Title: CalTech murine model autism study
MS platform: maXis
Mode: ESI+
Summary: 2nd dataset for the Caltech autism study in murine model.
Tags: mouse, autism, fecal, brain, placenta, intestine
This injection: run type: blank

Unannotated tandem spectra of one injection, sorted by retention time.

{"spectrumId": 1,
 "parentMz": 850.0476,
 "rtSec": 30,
 "mzs": [135.004, 185.946, 244.123, 247.931, 446.715, 543.965, 672.857, 807.998, 808.998, 850.042],
 "intensities": [9, 8, 10, 13, 9, 10, 8, 100, 19, 34]}

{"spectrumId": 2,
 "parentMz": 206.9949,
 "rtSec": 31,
 "mzs": [98.975, 128.982, 161.013, 164.978, 165.051, 165.988, 168.973, 176.985, 181.000, 206.997],
 "intensities": [10, 11, 21, 16, 10, 10, 8, 12, 10, 100]}

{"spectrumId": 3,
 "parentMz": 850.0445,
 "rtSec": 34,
 "mzs": [227.929, 449.954, 538.655, 548.876, 675.972, 678.352, 807.896, 807.999, 808.997, 850.039],
 "intensities": [8, 6, 6, 7, 14, 10, 7, 100, 13, 26]}

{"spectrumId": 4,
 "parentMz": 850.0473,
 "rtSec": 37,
 "mzs": [246.926, 419.775, 471.959, 567.159, 615.399, 675.978, 805.591, 808.003, 809.008, 850.046],
 "intensities": [10, 10, 14, 10, 10, 11, 11, 100, 12, 17]}

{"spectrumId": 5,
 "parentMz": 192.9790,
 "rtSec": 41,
 "mzs": [113.135, 132.961, 139.004, 164.986, 172.000, 173.984, 174.969, 174.989, 177.005, 192.980],
 "intensities": [10, 22, 11, 25, 11, 13, 29, 27, 18, 100]}

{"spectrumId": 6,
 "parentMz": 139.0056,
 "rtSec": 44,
 "mzs": [98.976, 100.993, 116.986, 122.056, 139.007],
 "intensities": [42, 10, 18, 4, 100]}

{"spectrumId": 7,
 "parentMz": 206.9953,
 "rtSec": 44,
 "mzs": [100.990, 132.958, 134.977, 153.042, 164.986, 165.991, 175.979, 176.980, 177.990, 206.993],
 "intensities": [10, 11, 11, 10, 27, 13, 11, 18, 16, 100]}

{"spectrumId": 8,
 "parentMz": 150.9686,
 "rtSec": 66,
 "mzs": [91.040, 113.942, 122.019, 132.939, 132.959, 142.955, 150.970],
 "intensities": [13, 12, 12, 12, 20, 9, 100]}

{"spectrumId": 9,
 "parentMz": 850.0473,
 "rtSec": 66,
 "mzs": [577.218, 646.505, 665.930, 677.713, 709.952, 781.433, 787.937, 807.999, 809.013, 850.045],
 "intensities": [12, 12, 12, 11, 11, 11, 11, 100, 21, 46]}

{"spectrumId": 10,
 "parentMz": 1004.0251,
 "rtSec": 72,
 "mzs": [191.059, 316.392, 550.778, 579.967, 724.000, 801.647, 943.854, 943.996, 944.221, 944.987],
 "intensities": [14, 11, 11, 13, 11, 11, 14, 100, 11, 15]}

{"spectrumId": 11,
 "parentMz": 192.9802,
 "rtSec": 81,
 "mzs": [132.959, 133.065, 148.982, 150.968, 152.087, 165.017, 174.989, 175.020, 176.993, 192.981],
 "intensities": [31, 9, 19, 21, 9, 9, 15, 11, 10, 100]}

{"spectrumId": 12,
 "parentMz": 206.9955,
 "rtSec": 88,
 "mzs": [106.980, 116.962, 117.068, 132.961, 134.998, 146.972, 163.014, 189.006, 195.982, 206.997],
 "intensities": [8, 9, 10, 15, 9, 11, 10, 10, 8, 100]}

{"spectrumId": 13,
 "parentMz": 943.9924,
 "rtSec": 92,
 "mzs": [260.972, 417.990, 481.124, 554.888, 561.804, 578.652, 641.849, 727.625, 941.033, 943.985],
 "intensities": [12, 10, 9, 11, 10, 9, 10, 10, 12, 100]}

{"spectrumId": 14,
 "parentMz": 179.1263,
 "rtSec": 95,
 "mzs": [91.053, 98.974, 116.012, 119.049, 121.032, 131.090, 157.973, 159.952, 160.960, 179.124],
 "intensities": [13, 12, 16, 58, 16, 29, 17, 14, 9, 100]}

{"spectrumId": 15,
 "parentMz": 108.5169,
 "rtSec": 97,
 "mzs": [77.998, 97.512, 98.512, 99.802, 99.950],
 "intensities": [12, 11, 100, 5, 10]}

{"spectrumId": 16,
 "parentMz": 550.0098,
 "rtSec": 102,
 "mzs": [115.051, 115.959, 174.065, 268.943, 448.232, 506.771, 526.991, 527.499, 528.494, 528.893],
 "intensities": [8, 27, 8, 12, 8, 8, 100, 20, 9, 9]}

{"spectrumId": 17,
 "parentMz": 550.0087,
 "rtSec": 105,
 "mzs": [115.967, 250.914, 399.386, 458.545, 505.880, 526.498, 526.992, 527.497, 535.517, 547.760],
 "intensities": [21, 28, 18, 25, 18, 19, 100, 54, 23, 29]}

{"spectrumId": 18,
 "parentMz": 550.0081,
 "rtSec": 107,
 "mzs": [129.103, 130.999, 133.969, 526.190, 526.505, 526.662, 526.992, 527.490, 529.999, 535.107],
 "intensities": [21, 20, 21, 14, 33, 14, 100, 18, 15, 17]}

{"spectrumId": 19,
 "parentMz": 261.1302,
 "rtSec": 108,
 "mzs": [113.987, 120.079, 132.993, 134.999, 155.981, 167.025, 198.072, 252.155, 259.024, 261.130],
 "intensities": [9, 12, 12, 16, 14, 14, 21, 10, 11, 100]}

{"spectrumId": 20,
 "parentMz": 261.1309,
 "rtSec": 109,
 "mzs": [98.975, 116.988, 134.993, 158.998, 177.092, 186.111, 217.119, 218.994, 219.030, 261.129],
 "intensities": [7, 10, 8, 8, 9, 9, 8, 7, 17, 100]}

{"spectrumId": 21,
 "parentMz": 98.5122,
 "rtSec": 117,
 "mzs": [87.005, 95.012, 98.512],
 "intensities": [36, 12, 100]}

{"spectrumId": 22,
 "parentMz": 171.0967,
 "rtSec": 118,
 "mzs": [88.952, 100.997, 124.047, 130.949, 146.963, 149.919, 153.061, 155.973, 165.006, 171.099],
 "intensities": [7, 12, 11, 7, 11, 8, 11, 7, 9, 100]}

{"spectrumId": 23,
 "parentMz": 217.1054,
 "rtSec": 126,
 "mzs": [98.993, 150.967, 151.940, 155.975, 173.986, 175.020, 188.087, 193.999, 201.087, 217.104],
 "intensities": [6, 13, 6, 23, 19, 8, 6, 7, 13, 100]}

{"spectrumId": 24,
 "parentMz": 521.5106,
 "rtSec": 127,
 "mzs": [135.082, 152.055, 221.137, 314.048, 371.228, 433.944, 498.492, 498.986, 503.313, 507.494],
 "intensities": [29, 45, 33, 35, 27, 28, 38, 38, 100, 54]}

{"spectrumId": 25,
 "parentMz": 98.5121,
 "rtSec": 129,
 "mzs": [78.001, 87.006, 88.952, 96.010],
 "intensities": [23, 100, 10, 55]}

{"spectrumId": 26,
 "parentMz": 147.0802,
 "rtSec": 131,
 "mzs": [104.994, 123.003, 126.029, 129.070, 130.089, 147.083],
 "intensities": [10, 8, 6, 15, 9, 100]}

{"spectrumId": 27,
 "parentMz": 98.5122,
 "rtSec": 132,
 "mzs": [77.999, 87.003, 90.946, 95.014, 96.010],
 "intensities": [12, 67, 8, 16, 100]}

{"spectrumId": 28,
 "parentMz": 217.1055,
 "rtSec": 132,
 "mzs": [131.003, 132.963, 154.040, 155.974, 168.046, 173.002, 191.019, 192.979, 213.123, 217.103],
 "intensities": [13, 14, 10, 10, 11, 11, 10, 23, 10, 100]}

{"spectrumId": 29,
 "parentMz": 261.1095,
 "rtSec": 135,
 "mzs": [116.987, 129.889, 161.063, 163.015, 164.976, 165.936, 193.116, 219.090, 237.038, 261.111],
 "intensities": [8, 7, 7, 8, 7, 7, 8, 7, 6, 100]}

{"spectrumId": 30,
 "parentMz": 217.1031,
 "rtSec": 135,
 "mzs": [127.094, 130.999, 132.965, 133.932, 173.980, 174.983, 192.993, 199.130, 206.090, 217.105],
 "intensities": [9, 9, 14, 8, 14, 10, 12, 9, 9, 100]}

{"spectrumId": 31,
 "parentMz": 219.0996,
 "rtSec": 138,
 "mzs": [74.962, 131.085, 145.062, 170.974, 177.071, 189.090, 191.108, 193.997, 197.061, 219.098],
 "intensities": [11, 25, 13, 7, 9, 6, 13, 10, 9, 100]}

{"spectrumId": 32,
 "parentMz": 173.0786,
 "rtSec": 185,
 "mzs": [90.904, 131.927, 145.992, 147.002, 148.978, 149.942, 149.964, 155.971, 168.948, 173.079],
 "intensities": [22, 17, 18, 16, 15, 17, 16, 19, 20, 100]}

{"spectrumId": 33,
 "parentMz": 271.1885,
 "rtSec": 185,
 "mzs": [167.147, 195.016, 195.136, 212.232, 226.149, 233.108, 238.182, 248.052, 255.159, 271.191],
 "intensities": [13, 11, 13, 12, 13, 13, 11, 12, 20, 100]}

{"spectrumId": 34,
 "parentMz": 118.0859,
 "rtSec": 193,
 "mzs": [88.917, 118.087],
 "intensities": [5, 100]}

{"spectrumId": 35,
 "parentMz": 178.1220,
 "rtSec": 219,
 "mzs": [119.050, 122.031, 130.999, 149.969, 153.936, 155.029, 155.925, 155.977, 165.057, 178.120],
 "intensities": [14, 8, 7, 10, 7, 7, 8, 14, 8, 100]}

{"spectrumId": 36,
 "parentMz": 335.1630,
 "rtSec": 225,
 "mzs": [110.102, 117.068, 131.088, 149.064, 149.940, 150.063, 223.916, 260.876, 298.221, 335.161],
 "intensities": [12, 14, 12, 13, 15, 12, 13, 14, 13, 100]}

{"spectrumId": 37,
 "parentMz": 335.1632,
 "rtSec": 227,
 "mzs": [151.016, 170.106, 195.014, 228.208, 230.866, 241.043, 249.011, 263.907, 297.788, 335.163],
 "intensities": [11, 7, 8, 7, 14, 7, 12, 9, 9, 100]}

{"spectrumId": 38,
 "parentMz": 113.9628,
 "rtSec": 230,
 "mzs": [108.011, 108.957, 109.008, 112.021],
 "intensities": [87, 80, 100, 80]}

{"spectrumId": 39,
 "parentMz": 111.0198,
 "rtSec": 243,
 "mzs": [77.998, 87.003, 88.005, 89.002, 96.011, 97.007, 99.013, 100.015, 106.016, 109.020],
 "intensities": [19, 69, 49, 19, 18, 31, 29, 31, 100, 41]}

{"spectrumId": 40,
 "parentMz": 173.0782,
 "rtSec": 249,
 "mzs": [99.009, 114.063, 115.036, 129.072, 140.951, 142.968, 149.937, 150.019, 153.964, 173.078],
 "intensities": [17, 14, 11, 7, 9, 11, 8, 12, 13, 100]}

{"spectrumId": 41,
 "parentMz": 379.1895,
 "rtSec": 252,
 "mzs": [86.094, 140.955, 260.844, 268.833, 274.947, 285.884, 289.093, 335.379, 361.227, 379.188],
 "intensities": [9, 9, 13, 8, 12, 10, 10, 8, 9, 100]}

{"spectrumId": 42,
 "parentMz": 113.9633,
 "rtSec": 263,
 "mzs": [90.947, 92.949, 99.007, 111.016, 113.963],
 "intensities": [7, 8, 10, 9, 100]}

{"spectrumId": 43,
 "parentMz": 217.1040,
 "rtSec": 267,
 "mzs": [100.083, 105.917, 134.935, 151.938, 217.102],
 "intensities": [6, 10, 7, 6, 100]}

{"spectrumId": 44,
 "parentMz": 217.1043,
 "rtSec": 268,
 "mzs": [135.003, 152.840, 174.895, 176.962, 177.001, 177.037, 189.042, 197.998, 203.020, 217.105],
 "intensities": [7, 6, 9, 8, 6, 13, 6, 7, 7, 100]}

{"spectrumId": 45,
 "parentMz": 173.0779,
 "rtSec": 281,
 "mzs": [88.072, 97.031, 105.971, 126.966, 131.930, 131.950, 132.002, 154.970, 166.990, 173.079],
 "intensities": [15, 10, 8, 14, 27, 8, 10, 11, 11, 100]}

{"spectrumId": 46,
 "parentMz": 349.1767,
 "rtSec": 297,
 "mzs": [136.057, 151.049, 166.099, 271.898, 282.982, 295.023, 307.907, 314.029, 332.972, 349.176],
 "intensities": [10, 6, 6, 6, 7, 6, 6, 7, 6, 100]}

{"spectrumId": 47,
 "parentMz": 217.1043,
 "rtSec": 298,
 "mzs": [100.911, 151.944, 151.983, 169.944, 169.982, 174.965, 177.012, 179.109, 193.013, 217.102],
 "intensities": [7, 5, 8, 6, 7, 6, 8, 14, 8, 100]}

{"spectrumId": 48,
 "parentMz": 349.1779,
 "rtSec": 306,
 "mzs": [136.065, 165.130, 193.875, 202.962, 219.136, 264.920, 279.918, 297.877, 307.180, 349.176],
 "intensities": [18, 5, 5, 6, 7, 6, 7, 6, 6, 100]}

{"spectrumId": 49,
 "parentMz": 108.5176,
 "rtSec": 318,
 "mzs": [86.005, 89.506, 95.012, 96.009, 98.470, 98.512, 98.694],
 "intensities": [21, 11, 12, 11, 9, 100, 6]}

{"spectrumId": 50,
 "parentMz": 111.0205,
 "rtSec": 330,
 "mzs": [87.001, 88.005, 92.897, 96.011, 97.010, 97.039, 98.007, 99.014, 101.011, 106.016],
 "intensities": [42, 28, 7, 8, 100, 11, 10, 22, 14, 61]}

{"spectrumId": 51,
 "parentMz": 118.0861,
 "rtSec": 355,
 "mzs": [105.517, 118.087],
 "intensities": [11, 100]}

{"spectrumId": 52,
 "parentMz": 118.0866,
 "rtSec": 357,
 "mzs": [76.932, 118.085],
 "intensities": [6, 100]}

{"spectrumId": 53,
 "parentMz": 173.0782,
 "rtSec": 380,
 "mzs": [109.099, 130.095, 149.943, 153.926, 157.020, 173.079],
 "intensities": [9, 8, 9, 9, 8, 100]}

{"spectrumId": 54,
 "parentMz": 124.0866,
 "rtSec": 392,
 "mzs": [80.052, 99.948, 115.967, 121.962, 124.085],
 "intensities": [6, 7, 8, 5, 100]}

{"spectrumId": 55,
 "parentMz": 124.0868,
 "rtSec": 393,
 "mzs": [80.047, 124.086],
 "intensities": [12, 100]}

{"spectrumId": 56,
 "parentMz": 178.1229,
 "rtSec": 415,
 "mzs": [91.053, 91.939, 119.047, 120.049, 121.027, 148.908, 149.014, 155.980, 172.950, 178.120],
 "intensities": [6, 4, 12, 8, 8, 11, 8, 6, 10, 100]}

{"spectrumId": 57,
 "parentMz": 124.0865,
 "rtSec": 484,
 "mzs": [123.055, 123.092, 124.041, 124.056, 124.087, 124.120],
 "intensities": [79, 29, 14, 16, 100, 5]}

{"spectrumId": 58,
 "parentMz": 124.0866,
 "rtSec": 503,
 "mzs": [116.975, 124.087],
 "intensities": [18, 100]}

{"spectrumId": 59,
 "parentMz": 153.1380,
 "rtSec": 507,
 "mzs": [125.107, 148.982, 153.138],
 "intensities": [7, 10, 100]}

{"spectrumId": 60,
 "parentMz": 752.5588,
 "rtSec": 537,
 "mzs": [146.981, 163.146, 184.074, 361.277, 392.293, 570.524, 578.522, 613.570, 694.519, 752.567],
 "intensities": [34, 18, 100, 43, 31, 36, 18, 21, 37, 58]}

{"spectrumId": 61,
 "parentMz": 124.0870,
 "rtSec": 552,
 "mzs": [115.964, 124.086],
 "intensities": [7, 100]}

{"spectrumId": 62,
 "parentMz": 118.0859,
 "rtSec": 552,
 "mzs": [76.931, 118.086],
 "intensities": [4, 100]}

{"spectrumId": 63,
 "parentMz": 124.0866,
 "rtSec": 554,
 "mzs": [78.955, 124.086],
 "intensities": [2, 100]}

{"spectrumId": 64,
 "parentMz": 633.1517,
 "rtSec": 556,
 "mzs": [223.059, 224.071, 299.062, 355.062, 371.129, 373.096, 374.089, 445.118, 446.124, 633.146],
 "intensities": [23, 18, 15, 12, 17, 22, 12, 11, 13, 100]}

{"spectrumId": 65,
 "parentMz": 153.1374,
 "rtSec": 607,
 "mzs": [120.962, 132.961, 144.072, 153.141],
 "intensities": [9, 12, 16, 100]}

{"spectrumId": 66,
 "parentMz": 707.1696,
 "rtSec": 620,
 "mzs": [223.065, 225.045, 299.065, 355.061, 357.069, 371.099, 372.104, 373.104, 447.131, 707.171],
 "intensities": [17, 16, 25, 24, 19, 20, 27, 37, 16, 100]}

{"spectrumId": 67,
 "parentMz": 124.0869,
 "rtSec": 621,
 "mzs": [123.055, 123.089, 123.964, 124.034, 124.057, 124.087],
 "intensities": [17, 5, 8, 5, 3, 100]}

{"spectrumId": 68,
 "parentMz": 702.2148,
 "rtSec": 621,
 "mzs": [223.061, 299.062, 313.279, 339.288, 355.073, 359.028, 371.100, 445.119, 698.951, 699.459],
 "intensities": [46, 51, 47, 100, 88, 61, 58, 70, 41, 55]}

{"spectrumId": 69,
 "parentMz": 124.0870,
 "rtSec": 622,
 "mzs": [122.967, 123.054, 123.092, 123.962, 124.035, 124.086],
 "intensities": [3, 12, 18, 2, 6, 100]}

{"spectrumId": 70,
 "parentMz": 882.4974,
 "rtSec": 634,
 "mzs": [283.017, 305.981, 306.985, 307.977, 465.237, 509.221, 578.513, 793.475, 880.516, 882.497],
 "intensities": [8, 100, 13, 6, 6, 10, 6, 10, 11, 47]}

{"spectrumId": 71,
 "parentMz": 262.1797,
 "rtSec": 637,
 "mzs": [146.073, 147.111, 164.109, 198.915, 216.127, 260.169, 262.182],
 "intensities": [12, 12, 11, 19, 17, 11, 100]}

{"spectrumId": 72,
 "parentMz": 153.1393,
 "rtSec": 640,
 "mzs": [112.954, 153.138],
 "intensities": [4, 100]}

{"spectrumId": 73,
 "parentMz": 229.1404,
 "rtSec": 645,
 "mzs": [120.979, 133.102, 168.075, 186.982, 187.988, 211.130, 229.143],
 "intensities": [7, 5, 9, 16, 10, 8, 100]}

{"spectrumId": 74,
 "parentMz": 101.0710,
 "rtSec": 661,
 "mzs": [98.005, 101.071],
 "intensities": [20, 100]}

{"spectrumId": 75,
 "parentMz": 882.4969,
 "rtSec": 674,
 "mzs": [246.906, 303.983, 305.980, 465.244, 509.217, 699.534, 793.472, 794.480, 880.519, 882.488],
 "intensities": [12, 15, 100, 14, 19, 16, 28, 18, 16, 78]}

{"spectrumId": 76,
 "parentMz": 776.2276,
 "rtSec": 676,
 "mzs": [184.073, 223.064, 285.007, 299.065, 355.072, 359.024, 371.103, 372.102, 445.126, 776.239],
 "intensities": [62, 45, 31, 54, 100, 30, 98, 28, 36, 27]}

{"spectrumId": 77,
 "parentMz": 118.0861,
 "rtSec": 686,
 "mzs": [89.035, 118.086],
 "intensities": [6, 100]}

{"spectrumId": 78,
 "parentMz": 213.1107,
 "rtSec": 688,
 "mzs": [130.084, 131.057, 135.121, 136.057, 153.168, 211.098, 213.111],
 "intensities": [82, 11, 12, 8, 14, 9, 100]}

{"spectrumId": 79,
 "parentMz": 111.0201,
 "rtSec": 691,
 "mzs": [78.999, 79.995, 88.007, 97.009, 98.006, 100.012, 101.012, 106.016, 107.013, 111.022],
 "intensities": [11, 8, 8, 100, 9, 27, 7, 32, 12, 10]}

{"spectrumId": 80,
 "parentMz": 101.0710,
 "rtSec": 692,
 "mzs": [98.009, 101.071],
 "intensities": [8, 100]}

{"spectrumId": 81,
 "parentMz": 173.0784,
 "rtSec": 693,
 "mzs": [154.118, 173.077],
 "intensities": [9, 100]}

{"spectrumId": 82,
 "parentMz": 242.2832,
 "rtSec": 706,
 "mzs": [114.956, 177.014, 182.892, 184.072, 184.882, 186.116, 220.872, 224.159, 230.871, 242.286],
 "intensities": [9, 7, 7, 9, 7, 10, 8, 7, 7, 100]}

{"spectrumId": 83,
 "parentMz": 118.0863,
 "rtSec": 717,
 "mzs": [95.964, 118.088],
 "intensities": [3, 100]}

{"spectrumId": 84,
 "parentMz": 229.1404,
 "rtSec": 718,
 "mzs": [115.964, 118.971, 147.935, 163.965, 188.980, 189.110, 190.093, 199.099, 212.123, 229.140],
 "intensities": [12, 11, 11, 18, 9, 10, 9, 8, 8, 100]}

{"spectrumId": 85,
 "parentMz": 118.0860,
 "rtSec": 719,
 "mzs": [97.007, 118.087],
 "intensities": [11, 100]}

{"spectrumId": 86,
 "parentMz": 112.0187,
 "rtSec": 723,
 "mzs": [88.005, 89.003, 97.010, 98.007, 99.007, 100.013, 106.015, 107.013, 109.018, 110.020],
 "intensities": [83, 29, 100, 74, 11, 44, 59, 34, 32, 8]}

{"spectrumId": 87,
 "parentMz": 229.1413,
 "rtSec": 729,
 "mzs": [74.938, 108.080, 148.086, 160.081, 169.057, 181.979, 184.006, 211.116, 221.000, 229.142],
 "intensities": [9, 8, 16, 8, 12, 7, 8, 8, 7, 100]}

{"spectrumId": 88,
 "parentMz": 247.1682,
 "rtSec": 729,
 "mzs": [80.949, 124.086, 125.087, 134.976, 135.005, 166.117, 212.876, 216.136, 237.887, 247.171],
 "intensities": [29, 100, 17, 14, 14, 9, 14, 10, 10, 65]}

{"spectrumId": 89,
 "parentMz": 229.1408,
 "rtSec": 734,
 "mzs": [96.082, 120.966, 121.972, 129.972, 163.964, 172.986, 193.163, 211.122, 214.109, 229.140],
 "intensities": [13, 10, 21, 10, 14, 16, 13, 18, 13, 100]}

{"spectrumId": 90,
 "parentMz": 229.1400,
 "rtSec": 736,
 "mzs": [80.947, 119.972, 133.990, 142.975, 148.089, 184.887, 186.992, 188.903, 190.904, 229.139],
 "intensities": [12, 7, 7, 6, 14, 6, 11, 9, 8, 100]}

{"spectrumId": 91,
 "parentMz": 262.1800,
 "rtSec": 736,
 "mzs": [121.099, 125.084, 135.000, 150.059, 156.089, 175.999, 189.089, 220.868, 243.171, 252.905],
 "intensities": [100, 67, 79, 82, 97, 64, 85, 79, 82, 85]}

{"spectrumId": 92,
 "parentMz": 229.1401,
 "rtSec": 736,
 "mzs": [90.974, 119.968, 142.028, 157.974, 163.956, 186.984, 189.111, 197.159, 211.139, 229.138],
 "intensities": [9, 9, 6, 5, 7, 7, 8, 7, 12, 100]}

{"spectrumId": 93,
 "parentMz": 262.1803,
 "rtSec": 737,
 "mzs": [135.006, 145.045, 160.034, 165.093, 176.067, 192.037, 192.873, 221.079, 228.893, 262.183],
 "intensities": [24, 13, 16, 22, 13, 14, 15, 15, 15, 100]}

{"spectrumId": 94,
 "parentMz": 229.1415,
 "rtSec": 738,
 "mzs": [98.106, 119.973, 145.954, 148.088, 163.967, 176.999, 186.976, 188.976, 190.899, 229.139],
 "intensities": [6, 6, 7, 6, 9, 7, 5, 7, 6, 100]}

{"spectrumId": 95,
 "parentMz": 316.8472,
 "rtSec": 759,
 "mzs": [80.947, 82.944, 140.904, 148.935, 158.966, 178.102, 257.996, 269.870, 279.048, 315.178],
 "intensities": [100, 15, 14, 29, 16, 15, 14, 20, 14, 17]}

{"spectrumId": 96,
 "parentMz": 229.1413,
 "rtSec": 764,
 "mzs": [131.082, 146.941, 148.087, 149.068, 184.888, 186.960, 186.985, 213.104, 229.142],
 "intensities": [6, 8, 11, 7, 5, 6, 13, 8, 100]}

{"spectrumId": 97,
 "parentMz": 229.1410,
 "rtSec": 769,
 "mzs": [116.954, 117.059, 118.965, 119.972, 131.062, 170.155, 184.887, 186.977, 188.909, 229.141],
 "intensities": [6, 11, 6, 6, 6, 6, 11, 15, 7, 100]}

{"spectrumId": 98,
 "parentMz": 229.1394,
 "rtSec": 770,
 "mzs": [107.970, 117.959, 130.089, 131.072, 145.954, 163.961, 172.082, 199.094, 211.124, 229.142],
 "intensities": [7, 9, 9, 8, 8, 9, 7, 12, 7, 100]}

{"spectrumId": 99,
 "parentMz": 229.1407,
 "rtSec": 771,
 "mzs": [119.976, 124.091, 163.966, 184.050, 186.106, 187.978, 211.127, 212.122, 213.119, 229.140],
 "intensities": [12, 7, 6, 8, 10, 7, 13, 8, 7, 100]}

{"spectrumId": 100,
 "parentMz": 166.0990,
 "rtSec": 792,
 "mzs": [80.948, 82.945, 123.090, 124.077, 125.055, 125.108, 126.089, 148.087, 149.064, 166.099],
 "intensities": [16, 8, 9, 21, 17, 9, 11, 18, 9, 100]}
